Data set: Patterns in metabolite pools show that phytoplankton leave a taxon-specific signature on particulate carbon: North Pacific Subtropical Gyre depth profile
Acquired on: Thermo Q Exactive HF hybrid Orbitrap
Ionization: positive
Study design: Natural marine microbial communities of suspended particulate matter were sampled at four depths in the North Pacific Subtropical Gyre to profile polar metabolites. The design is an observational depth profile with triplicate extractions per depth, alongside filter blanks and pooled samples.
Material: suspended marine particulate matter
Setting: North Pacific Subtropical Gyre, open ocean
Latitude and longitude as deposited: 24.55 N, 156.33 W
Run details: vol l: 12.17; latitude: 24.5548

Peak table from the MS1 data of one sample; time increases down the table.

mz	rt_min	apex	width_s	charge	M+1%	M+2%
218.139	0.99	6.9e5	2	1	10	-
166.916	0.99	6.2e4	6	-	-	-
120.081	0.99	6.1e4	2	-	-	-
231.116	1.00	6.4e5	1	-	-	-
197.041	1.00	4.1e5	2	-	-	-
127.039	1.00	3.7e5	1	-	-	-
141.047	1.00	3.2e5	2	-	-	-
230.085	1.00	3.0e5	3	-	-	-
107.071	1.00	3.0e5	11	-	-	-
156.139	1.00	2.3e5	2	-	-	-
156.014	1.00	2.1e5	2	-	-	-
259.148	1.00	1.7e5	2	-	-	-
170.027	1.00	1.6e5	168	-	-	-
161.598	1.00	1.4e5	2	-	-	-
143.069	1.00	1.2e5	4	-	-	-
177.996	1.00	1.1e5	6	-	-	-
111.045	1.00	1.0e5	4	-	-	-
125.082	1.00	9.5e4	44	-	-	-
124.076	1.00	7.6e4	2	-	-	-
124.051	1.00	6.7e4	2	-	-	-
161.092	1.00	5.6e4	3	-	-	-
304.914	1.00	6.7e4	12	-	-	-
155.994	1.00	6.6e4	8	-	-	-
125.045	1.02	1.1e5	37	-	-	-
390.188	1.02	8.5e4	2	-	-	-
169.109	1.02	5.2e4	2	-	-	-
100.064	1.02	7.5e4	5	-	-	-
283.127	1.03	1.9e5	3	-	-	-
203.139	1.03	1.6e5	7	-	-	-
305.109	1.03	7.8e4	2	-	-	-
142.004	1.03	6.8e4	8	-	-	-
148.977	1.03	4.9e4	3	-	-	-
160.108	1.04	4.9e5	2	-	-	-
291.070	1.04	4.8e5	2	-	-	-
269.088	1.04	3.9e5	2	-	-	-
100.113	1.04	3.8e5	3	-	-	-
174.998	1.04	5.8e4	2	-	-	-
235.057	1.04	4.9e4	1	-	-	-
187.144	1.04	4.8e5	3	2	18	-
273.090	1.04	1.9e5	2	-	-	-
209.102	1.04	7.5e4	2	-	-	-
150.077	1.04	7.1e4	2	-	-	-
153.041	1.05	3.5e5	2	-	-	-
260.197	1.05	1.1e5	2	-	-	-
100.051	1.05	9.5e4	21	-	-	-
214.064	1.05	7.0e4	4	-	-	-
194.060	1.06	3.0e5	32	-	-	-
216.280	1.06	1.5e5	1	-	-	-
217.934	1.06	1.4e5	1	-	-	-
233.872	1.06	1.1e5	12	-	-	-
186.028	1.06	8.8e4	20	-	-	-
111.541	1.06	8.7e4	5	-	-	-
160.023	1.06	7.5e4	31	-	-	-
129.091	1.06	7.4e4	46	-	-	-
101.097	1.06	6.8e4	3	-	-	-
152.017	1.06	6.6e4	6	-	-	-
107.086	1.06	6.5e4	5	-	-	-
125.060	1.06	6.2e4	7	-	-	-
152.082	1.06	6.2e4	6	-	-	-
119.046	1.06	6.0e4	3	-	-	-
210.059	1.06	3.4e5	194	-	-	-
194.041	1.06	1.9e5	53	-	-	-
126.044	1.06	1.7e5	2	-	-	-
117.039	1.06	1.6e5	2	-	-	-
236.149	1.06	1.1e5	2	-	-	-
354.089	1.06	1.0e5	15	-	-	-
255.232	1.06	7.4e4	166	-	-	-
153.077	1.06	7.0e4	4	-	-	-
157.029	1.06	6.9e4	3	-	-	-
170.049	1.06	6.6e4	1	-	-	-
254.160	1.06	6.3e4	2	-	-	-
129.979	1.06	6.2e4	4	-	-	-
180.096	1.06	6.1e4	3	-	-	-
153.128	1.06	5.5e4	3	-	-	-
208.040	1.07	6.5e5	15	-	-	-
133.086	1.07	6.0e5	2	-	-	-
233.100	1.07	5.8e5	2	-	-	-
137.552	1.07	5.4e5	2	-	-	-
238.165	1.07	5.1e5	2	-	-	-
177.112	1.07	4.9e5	2	-	-	-
109.050	1.07	4.8e5	2	-	-	-
201.074	1.07	3.8e5	2	-	-	-
263.098	1.07	3.1e5	2	-	-	-
261.095	1.07	2.7e5	2	-	-	-
256.116	1.07	2.5e5	2	-	-	-
284.171	1.07	2.3e5	2	-	-	-
201.131	1.07	2.0e5	2	-	-	-
130.159	1.07	1.8e5	2	-	-	-
279.075	1.07	1.7e5	2	-	-	-
130.562	1.07	1.7e5	2	-	-	-
133.983	1.07	1.4e5	36	-	-	-
130.064	1.07	1.3e5	2	-	-	-
279.192	1.07	1.2e5	2	-	-	-
187.094	1.07	1.2e5	2	-	-	-
288.105	1.07	1.2e5	2	-	-	-
256.176	1.07	1.0e5	2	-	-	-
364.118	1.07	8.3e4	12	-	-	-
279.159	1.07	7.7e4	120	-	-	-
149.941	1.07	7.4e4	11	-	-	-
221.008	1.07	7.1e4	17	-	-	-
